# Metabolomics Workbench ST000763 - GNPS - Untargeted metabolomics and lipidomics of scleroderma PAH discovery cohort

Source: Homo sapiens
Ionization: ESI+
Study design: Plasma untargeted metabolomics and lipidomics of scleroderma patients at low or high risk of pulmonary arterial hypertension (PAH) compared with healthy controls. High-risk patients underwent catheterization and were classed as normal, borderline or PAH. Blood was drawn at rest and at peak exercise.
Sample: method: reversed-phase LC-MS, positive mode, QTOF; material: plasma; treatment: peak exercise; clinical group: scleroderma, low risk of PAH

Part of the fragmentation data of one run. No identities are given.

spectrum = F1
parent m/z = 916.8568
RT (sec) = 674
mass | Abundance
:--- | :---
59.062 | 0.02
88.112 | 0.05
369.349 | 0.11
523.471 | 0.04
545.447 | 0.03
573.464 | 0.03
573.484 | 0.20
573.502 | 0.06
575.522 | 0.03
577.511 | 0.03
593.568 | 0.05
593.585 | 0.32
601.523 | 0.18
603.536 | 0.04
615.553 | 0.12
617.589 | 0.59
618.607 | 0.03
619.561 | 0.07
619.602 | 1.00
621.611 | 0.33
629.533 | 0.03
631.577 | 0.11
643.607 | 0.95
645.619 | 0.46
647.627 | 0.19
671.607 | 0.10
671.641 | 0.09
673.639 | 0.09
851.507 | 0.03
881.557 | 0.03
881.831 | 0.08
899.798 | 0.11
899.827 | 0.27
899.876 | 0.08
913.796 | 0.05
913.837 | 0.04
//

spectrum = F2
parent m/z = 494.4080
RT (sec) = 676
mass | Abundance
:--- | :---
60.083 | 0.03
88.116 | 0.07
102.128 | 1.00
103.132 | 0.48
104.127 | 0.02
104.135 | 0.03
175.110 | 0.01
283.259 | 0.01
407.234 | 0.02
407.256 | 0.08
411.182 | 0.02
434.085 | 0.05
477.173 | 0.03
477.225 | 0.03
494.410 | 0.76
//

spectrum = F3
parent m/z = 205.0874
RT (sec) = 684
mass | Abundance
:--- | :---
57.073 | 0.03
62.982 | 0.02
63.932 | 0.05
78.954 | 0.19
84.998 | 0.03
86.951 | 0.10
87.050 | 0.01
100.117 | 0.02
103.007 | 0.06
103.955 | 0.13
104.954 | 0.06
113.939 | 0.09
118.063 | 0.03
118.084 | 0.02
119.978 | 0.17
122.943 | 0.32
126.974 | 0.03
127.956 | 0.46
128.954 | 0.28
144.927 | 0.06
145.970 | 0.07
149.024 | 0.06
149.072 | 0.04
152.083 | 0.03
162.133 | 0.01
163.970 | 0.73
169.967 | 0.65
170.967 | 1.00
172.004 | 0.03
186.993 | 0.60
187.992 | 0.36
205.087 | 0.35
//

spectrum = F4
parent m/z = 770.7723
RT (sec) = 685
mass | Abundance
:--- | :---
83.089 | 0.02
97.102 | 0.02
111.116 | 0.02
125.134 | 0.02
139.148 | 0.02
153.160 | 0.01
184.071 | 0.02
209.229 | 0.01
277.216 | 0.03
277.283 | 0.01
296.254 | 0.02
305.248 | 0.02
305.318 | 0.01
333.354 | 0.01
347.370 | 0.01
405.372 | 0.01
419.377 | 0.01
447.423 | 0.02
447.493 | 0.05
471.493 | 0.01
473.507 | 0.03
475.522 | 0.22
490.528 | 0.02
492.545 | 0.03
529.507 | 0.02
529.571 | 0.01
543.513 | 0.01
569.596 | 0.02
583.629 | 0.01
643.636 | 0.02
671.679 | 0.01
683.655 | 0.01
683.687 | 0.01
753.695 | 0.01
753.745 | 0.68
770.771 | 1.00
//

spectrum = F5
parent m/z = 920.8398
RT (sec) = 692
mass | Abundance
:--- | :---
201.164 | 0.01
215.182 | 0.01
367.337 | 0.03
369.353 | 0.08
473.427 | 0.01
535.470 | 0.01
575.503 | 0.01
623.575 | 0.94
647.577 | 0.24
647.635 | 0.02
903.830 | 0.01
920.840 | 1.00
//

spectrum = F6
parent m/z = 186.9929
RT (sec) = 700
mass | Abundance
:--- | :---
54.939 | 0.01
54.943 | 0.02
66.956 | 0.01
70.065 | 0.02
85.947 | 0.05
86.029 | 0.01
103.054 | 0.02
104.993 | 1.00
105.031 | 0.05
109.943 | 0.04
110.955 | 0.07
113.942 | 0.05
113.973 | 0.03
126.974 | 0.01
127.045 | 0.04
127.126 | 0.01
127.958 | 0.56
128.952 | 0.02
130.063 | 0.01
131.086 | 0.04
142.085 | 0.02
145.095 | 0.13
145.105 | 0.02
145.116 | 0.02
145.964 | 0.08
169.967 | 0.61
186.992 | 0.74
//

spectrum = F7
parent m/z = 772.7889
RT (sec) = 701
mass | Abundance
:--- | :---
83.087 | 0.01
85.102 | 0.01
97.102 | 0.02
111.117 | 0.02
125.132 | 0.02
139.149 | 0.01
153.163 | 0.01
167.179 | 0.01
181.195 | 0.01
184.072 | 0.01
195.211 | 0.01
279.231 | 0.04
293.249 | 0.01
298.274 | 0.04
307.262 | 0.01
419.389 | 0.01
433.403 | 0.01
447.418 | 0.01
475.524 | 0.39
489.464 | 0.01
492.550 | 0.06
503.479 | 0.02
517.495 | 0.02
531.516 | 0.01
545.529 | 0.01
559.542 | 0.01
571.615 | 0.04
585.627 | 0.01
599.648 | 0.01
643.639 | 0.04
755.762 | 0.84
772.788 | 1.00
//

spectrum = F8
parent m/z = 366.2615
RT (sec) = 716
mass | Abundance
:--- | :---
84.081 | 0.01
88.113 | 0.82
102.128 | 0.02
127.086 | 0.01
181.060 | 0.01
201.046 | 0.09
223.108 | 0.03
257.206 | 0.01
265.163 | 0.01
279.093 | 1.00
279.186 | 0.01
282.181 | 0.02
283.138 | 0.01
283.170 | 0.02
324.199 | 0.02
331.251 | 0.05
349.256 | 0.02
366.265 | 0.23
//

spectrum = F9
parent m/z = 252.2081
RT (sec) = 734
mass | Abundance
:--- | :---
60.084 | 0.02
84.083 | 0.03
88.114 | 0.07
101.060 | 0.02
102.129 | 0.37
108.054 | 0.02
109.040 | 0.06
116.049 | 0.01
123.050 | 0.02
126.066 | 0.36
126.088 | 0.01
127.051 | 0.02
133.972 | 0.02
149.024 | 0.03
150.025 | 0.03
150.062 | 0.01
150.105 | 0.02
151.048 | 0.02
151.087 | 0.09
168.040 | 0.02
168.076 | 0.03
168.112 | 0.56
169.098 | 0.05
169.966 | 0.02
179.107 | 0.04
193.097 | 0.02
209.118 | 0.02
210.089 | 0.03
210.125 | 0.08
210.160 | 0.35
210.954 | 0.04
217.107 | 0.02
234.117 | 0.01
235.117 | 0.03
235.169 | 0.34
252.207 | 1.00
//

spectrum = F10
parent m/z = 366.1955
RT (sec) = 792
mass | Abundance
:--- | :---
88.113 | 0.50
181.063 | 0.02
201.046 | 0.11
223.109 | 0.04
262.001 | 0.01
263.018 | 0.02
279.093 | 1.00
279.180 | 0.01
282.178 | 0.02
283.144 | 0.02
283.178 | 0.01
286.893 | 0.01
314.925 | 0.01
324.193 | 0.02
331.253 | 0.03
331.955 | 0.01
366.201 | 0.32
//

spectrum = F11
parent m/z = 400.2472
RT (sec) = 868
mass | Abundance
:--- | :---
74.098 | 0.03
88.113 | 1.00
102.128 | 0.02
128.954 | 0.01
220.916 | 0.02
271.154 | 0.03
279.934 | 0.03
295.968 | 0.03
339.941 | 0.01
339.971 | 0.05
341.095 | 0.01
341.180 | 0.01
383.283 | 0.04
400.250 | 0.52
//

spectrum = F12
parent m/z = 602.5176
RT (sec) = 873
mass | Abundance
:--- | :---
88.113 | 0.45
133.090 | 0.01
217.121 | 0.01
384.322 | 0.01
385.320 | 0.01
441.385 | 0.01
525.218 | 0.03
602.517 | 1.00
//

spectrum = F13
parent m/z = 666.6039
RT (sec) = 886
mass | Abundance
:--- | :---
135.116 | 0.02
147.117 | 0.02
149.133 | 0.01
161.132 | 0.02
175.148 | 0.01
215.179 | 0.01
219.209 | 0.01
233.228 | 0.01
243.211 | 0.02
257.226 | 0.01
259.240 | 0.01
273.255 | 0.01
369.351 | 1.00
631.538 | 0.05
649.544 | 0.03
//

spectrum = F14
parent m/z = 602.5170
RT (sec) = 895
mass | Abundance
:--- | :---
88.113 | 0.43
102.128 | 0.01
212.116 | 0.01
272.943 | 0.01
417.255 | 0.01
441.376 | 0.01
525.220 | 0.03
555.273 | 0.01
585.433 | 0.01
602.515 | 1.00
//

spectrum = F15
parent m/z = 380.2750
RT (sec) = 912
mass | Abundance
:--- | :---
60.084 | 0.02
84.082 | 0.02
88.114 | 0.18
102.129 | 1.00
127.087 | 0.03
143.158 | 0.03
195.124 | 0.04
201.045 | 0.04
237.142 | 0.02
251.046 | 0.04
254.148 | 0.02
259.937 | 0.05
279.094 | 0.65
279.177 | 0.05
285.943 | 0.02
293.109 | 0.01
293.165 | 0.01
293.242 | 0.02
296.174 | 0.02
297.154 | 0.05
297.195 | 0.07
297.225 | 0.02
299.013 | 0.01
301.865 | 0.01
320.000 | 0.02
320.048 | 0.03
320.067 | 0.01
320.169 | 0.03
338.168 | 0.01
345.079 | 0.01
345.285 | 0.02
363.240 | 0.01
363.260 | 0.02
363.298 | 0.03
363.314 | 0.05
380.274 | 0.61
//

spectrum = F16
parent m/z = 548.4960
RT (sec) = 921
mass | Abundance
:--- | :---
88.114 | 0.04
102.128 | 0.04
107.049 | 0.17
149.059 | 0.37
163.111 | 0.06
167.071 | 0.20
205.122 | 0.04
219.174 | 0.04
317.106 | 0.03
419.352 | 0.88
468.400 | 0.02
475.414 | 1.00
489.254 | 0.05
513.418 | 0.02
531.477 | 0.14
548.504 | 0.88
//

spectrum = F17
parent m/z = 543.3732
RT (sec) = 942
mass | Abundance
:--- | :---
88.113 | 0.03
102.129 | 0.06
196.975 | 0.03
222.993 | 0.04
223.991 | 0.03
225.007 | 0.18
226.009 | 0.17
235.028 | 0.03
236.032 | 0.04
237.041 | 0.01
253.040 | 0.07
254.036 | 0.08
411.277 | 0.02
478.269 | 0.01
478.289 | 0.07
483.203 | 0.03
483.298 | 0.02
484.297 | 0.02
496.307 | 0.07
508.333 | 0.87
525.351 | 0.03
526.325 | 0.01
526.340 | 0.03
526.355 | 0.06
543.376 | 1.00
//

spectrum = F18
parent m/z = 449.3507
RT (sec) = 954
mass | Abundance
:--- | :---
59.063 | 1.00
88.113 | 0.01
102.128 | 0.02
//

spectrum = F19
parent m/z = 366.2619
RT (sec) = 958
mass | Abundance
:--- | :---
84.081 | 0.01
88.113 | 0.66
102.128 | 0.01
181.062 | 0.02
197.088 | 0.01
201.046 | 0.11
223.071 | 0.01
223.109 | 0.03
257.211 | 0.01
263.016 | 0.02
265.131 | 0.01
265.166 | 0.01
279.093 | 1.00
279.187 | 0.01
282.182 | 0.02
283.178 | 0.01
305.943 | 0.01
306.008 | 0.01
324.190 | 0.02
331.251 | 0.04
331.952 | 0.01
349.203 | 0.01
349.246 | 0.01
349.295 | 0.01
366.262 | 0.28
//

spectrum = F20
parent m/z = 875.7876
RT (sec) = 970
mass | Abundance
:--- | :---
575.502 | 0.09
576.504 | 0.19
577.516 | 0.08
578.520 | 0.14
601.519 | 0.08
602.522 | 0.20
603.543 | 0.01
604.533 | 0.04
788.610 | 0.01
799.616 | 0.01
815.659 | 0.02
857.717 | 0.01
858.760 | 0.04
875.786 | 1.00
//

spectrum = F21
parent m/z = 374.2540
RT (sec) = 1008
mass | Abundance
:--- | :---
84.082 | 0.06
88.113 | 1.00
98.975 | 0.07
102.128 | 0.25
105.029 | 0.13
203.071 | 0.06
210.006 | 0.09
219.106 | 0.05
227.136 | 0.12
231.097 | 0.05
231.944 | 0.10
244.990 | 0.10
245.005 | 0.06
251.963 | 0.06
256.959 | 0.11
264.236 | 0.06
269.972 | 0.13
269.984 | 0.11
270.004 | 0.09
271.942 | 0.19
286.885 | 0.06
288.992 | 0.09
291.098 | 0.25
291.142 | 0.14
291.181 | 0.16
291.254 | 0.22
291.953 | 0.20
292.051 | 0.06
313.909 | 0.14
313.993 | 0.09
314.025 | 0.06
339.188 | 0.06
356.930 | 0.22
356.966 | 0.07
357.150 | 0.08
357.261 | 0.10
//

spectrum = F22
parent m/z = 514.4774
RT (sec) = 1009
mass | Abundance
:--- | :---
88.114 | 1.00
102.130 | 0.11
116.144 | 0.08
286.936 | 0.03
289.961 | 0.03
301.136 | 0.10
323.183 | 0.07
328.213 | 0.02
329.193 | 0.02
332.157 | 0.02
367.216 | 0.03
402.090 | 0.06
410.019 | 0.02
411.965 | 0.02
413.266 | 0.64
414.271 | 0.07
418.796 | 0.04
430.223 | 0.03
431.219 | 0.07
431.298 | 0.03
436.822 | 0.02
438.218 | 0.04
454.223 | 0.02
454.851 | 0.02
454.920 | 0.02
456.321 | 0.04
456.347 | 0.07
479.236 | 0.04
479.316 | 0.02
496.361 | 0.02
497.280 | 0.05
497.349 | 0.02
497.379 | 0.07
497.395 | 0.02
497.431 | 0.02
514.485 | 0.97
//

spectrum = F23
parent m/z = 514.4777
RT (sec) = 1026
mass | Abundance
:--- | :---
88.113 | 1.00
102.128 | 0.02
102.137 | 0.02
116.143 | 0.03
116.148 | 0.01
413.266 | 0.83
427.245 | 0.15
429.240 | 0.03
454.228 | 0.02
497.388 | 0.07
514.481 | 0.96
//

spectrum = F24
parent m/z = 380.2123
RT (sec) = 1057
mass | Abundance
:--- | :---
60.083 | 0.03
84.082 | 0.04
88.114 | 0.16
89.059 | 0.01
102.128 | 1.00
127.087 | 0.03
133.981 | 0.01
143.157 | 0.01
195.095 | 0.01
195.119 | 0.02
196.142 | 0.01
201.047 | 0.04
225.128 | 0.02
225.923 | 0.01
251.046 | 0.03
256.963 | 0.03
259.939 | 0.11
279.092 | 0.58
279.183 | 0.01
285.940 | 0.05
293.161 | 0.03
293.192 | 0.02
297.154 | 0.06
297.193 | 0.04
301.873 | 0.03
301.888 | 0.03
319.873 | 0.06
319.936 | 0.05
320.032 | 0.04
335.959 | 0.02
338.224 | 0.02
363.299 | 0.01
363.321 | 0.03
380.216 | 0.77
//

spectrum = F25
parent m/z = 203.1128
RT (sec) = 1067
mass | Abundance
:--- | :---
83.000 | 1.00
101.009 | 0.78
101.951 | 0.09
102.092 | 0.04
102.128 | 0.08
102.957 | 0.06
120.968 | 0.05
120.981 | 0.02
123.081 | 0.04
142.938 | 0.06
143.019 | 0.29
143.056 | 0.98
161.096 | 0.03
161.961 | 0.02
161.970 | 0.12
162.008 | 0.03
173.109 | 0.15
185.040 | 0.02
203.111 | 0.50
//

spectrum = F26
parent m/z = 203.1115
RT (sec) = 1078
mass | Abundance
:--- | :---
82.999 | 1.00
84.001 | 0.01
101.009 | 0.62
101.949 | 0.08
102.092 | 0.02
111.005 | 0.02
119.016 | 0.01
125.028 | 0.04
128.954 | 0.09
142.939 | 0.06
143.019 | 0.28
143.055 | 0.83
173.104 | 0.05
186.109 | 0.03
203.113 | 0.44
//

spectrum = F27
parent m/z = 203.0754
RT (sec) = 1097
mass | Abundance
:--- | :---
59.063 | 0.03
61.932 | 0.02
82.999 | 0.96
101.009 | 0.94
101.948 | 0.13
102.007 | 0.04
102.092 | 0.03
111.002 | 0.12
119.023 | 0.02
123.086 | 0.02
125.029 | 0.09
128.954 | 0.09
142.048 | 0.04
143.018 | 0.25
143.055 | 1.00
151.075 | 0.06
159.107 | 0.02
161.022 | 0.03
161.062 | 0.10
161.966 | 0.08
173.104 | 0.02
185.066 | 0.05
185.090 | 0.05
186.067 | 0.05
187.129 | 0.01
//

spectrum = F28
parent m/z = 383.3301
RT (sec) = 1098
mass | Abundance
:--- | :---
59.065 | 0.01
81.076 | 0.02
88.112 | 0.02
98.980 | 0.02
112.926 | 0.01
130.934 | 0.05
143.079 | 0.01
172.980 | 0.04
174.920 | 0.02
190.984 | 0.02
202.981 | 0.01
216.981 | 0.01
218.912 | 0.02
218.945 | 0.03
219.013 | 0.01
256.966 | 0.02
257.000 | 0.01
260.953 | 0.01
260.995 | 0.02
262.903 | 0.01
262.961 | 0.04
278.969 | 0.02
296.162 | 0.02
296.205 | 0.01
322.992 | 0.11
323.015 | 0.02
323.062 | 0.02
324.193 | 0.02
325.210 | 0.01
325.281 | 0.04
325.296 | 0.01
339.009 | 0.02
339.030 | 0.02
341.175 | 0.01
365.316 | 0.02
383.330 | 1.00
//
